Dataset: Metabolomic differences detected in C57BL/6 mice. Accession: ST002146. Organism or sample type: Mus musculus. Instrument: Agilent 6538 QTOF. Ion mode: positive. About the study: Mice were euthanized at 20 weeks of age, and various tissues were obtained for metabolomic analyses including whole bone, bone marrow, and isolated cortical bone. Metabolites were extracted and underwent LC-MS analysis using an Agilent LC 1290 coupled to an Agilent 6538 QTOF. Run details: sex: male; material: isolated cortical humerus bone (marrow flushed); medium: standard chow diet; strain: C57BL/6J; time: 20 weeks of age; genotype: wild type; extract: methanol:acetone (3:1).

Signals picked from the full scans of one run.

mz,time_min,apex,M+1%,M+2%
627.962,2.73,2.1e3,-,-
534.339,2.73,2.1e3,-,-
576.885,2.73,2.1e3,-,-
582.017,2.73,1.7e3,-,-
523.812,2.76,3.2e3,-,-
367.236,2.76,2.9e3,-,-
368.343,2.76,1.8e3,-,-
141.105,2.76,1.7e3,-,-
445.982,2.76,1.6e3,-,-
583.285,2.78,9.9e3,-,-
217.103,2.78,8.2e3,-,-
554.364,2.78,4.7e3,47,-
333.969,2.78,3.1e3,-,-
729.382,2.78,2.3e3,-,-
262.129,2.78,2.0e3,-,-
467.242,2.78,1.9e3,-,-
466.010,2.78,1.6e3,-,-
398.027,2.80,4.8e3,-,-
526.833,2.80,4.4e3,79,-
562.360,2.80,3.7e3,77,-
423.999,2.80,3.2e3,-,-
508.978,2.80,2.5e3,-,-
371.923,2.80,2.0e3,-,-
139.910,2.82,6.6e3,-,-
335.159,2.82,5.0e3,-,-
339.022,2.82,4.9e3,-,-
562.855,2.82,2.4e3,-,-
548.337,2.82,2.3e3,-,-
413.997,2.82,2.2e3,-,-
1051.604,2.82,2.2e3,-,-
540.854,2.82,2.1e3,-,-
295.063,2.82,1.5e3,-,-
1037.587,2.85,9.4e3,58,27
373.118,2.85,7.7e3,-,-
599.259,2.85,7.4e3,26,-
174.998,2.85,7.0e3,-,-
427.105,2.85,3.8e3,-,-
534.821,2.85,3.5e3,60,-
403.101,2.85,2.8e3,-,-
549.347,2.85,2.7e3,-,-
570.346,2.85,2.7e3,-,-
428.364,2.85,2.6e3,-,-
527.328,2.85,2.6e3,-,-
584.293,2.85,2.5e3,-,-
546.287,2.85,2.5e3,-,-
556.044,2.85,1.9e3,-,-
131.161,2.85,1.9e3,-,-
273.046,2.85,1.7e3,-,-
498.977,2.85,1.4e3,-,-
641.358,2.85,1.3e3,-,-
541.841,2.87,9.2e3,-,-
494.249,2.87,3.7e3,-,-
426.351,2.87,3.3e3,-,-
487.269,2.87,3.1e3,-,-
344.997,2.87,3.1e3,-,-
401.343,2.87,2.9e3,-,-
745.351,2.87,2.7e3,-,-
454.379,2.87,2.5e3,-,-
377.146,2.87,2.3e3,-,-
557.332,2.87,2.2e3,-,-
951.543,2.87,2.0e3,-,-
511.311,2.87,1.9e3,-,-
277.100,2.87,1.9e3,-,-
236.932,2.87,1.7e3,-,-
596.334,2.87,1.6e3,-,-
366.330,2.87,1.5e3,-,-
460.307,2.89,9.7e3,24,-
495.827,2.89,9.0e3,49,-
989.591,2.89,5.5e3,49,-
503.813,2.89,5.3e3,49,-
525.827,2.89,4.5e3,-,-
603.318,2.89,4.1e3,61,-
507.794,2.89,3.2e3,-,-
422.982,2.89,2.5e3,-,-
424.335,2.89,2.3e3,-,-
240.230,2.89,2.1e3,-,-
349.943,2.89,1.9e3,-,-
464.990,2.89,1.8e3,-,-
578.331,2.89,1.6e3,-,-
217.097,2.91,8.8e3,-,-
548.842,2.91,4.1e3,-,-
399.124,2.91,3.0e3,-,-
603.814,2.91,2.7e3,81,-
220.958,2.91,2.3e3,-,-
573.207,2.91,2.0e3,-,-
534.331,2.91,1.9e3,-,-
331.204,2.91,1.7e3,-,-
259.108,2.91,1.4e3,-,-
572.017,2.91,1.4e3,-,-
428.105,2.91,1.3e3,-,-
505.219,2.94,7.9e3,-,-
517.835,2.94,7.4e3,45,-
459.211,2.94,6.5e3,-,-
529.806,2.94,5.4e3,-,-
1017.642,2.94,2.0e3,-,-
541.340,2.94,1.7e3,-,-
449.279,2.94,1.6e3,-,-
526.330,2.96,2.8e3,-,-
592.865,2.96,2.2e3,-,-
377.139,2.96,2.1e3,-,-
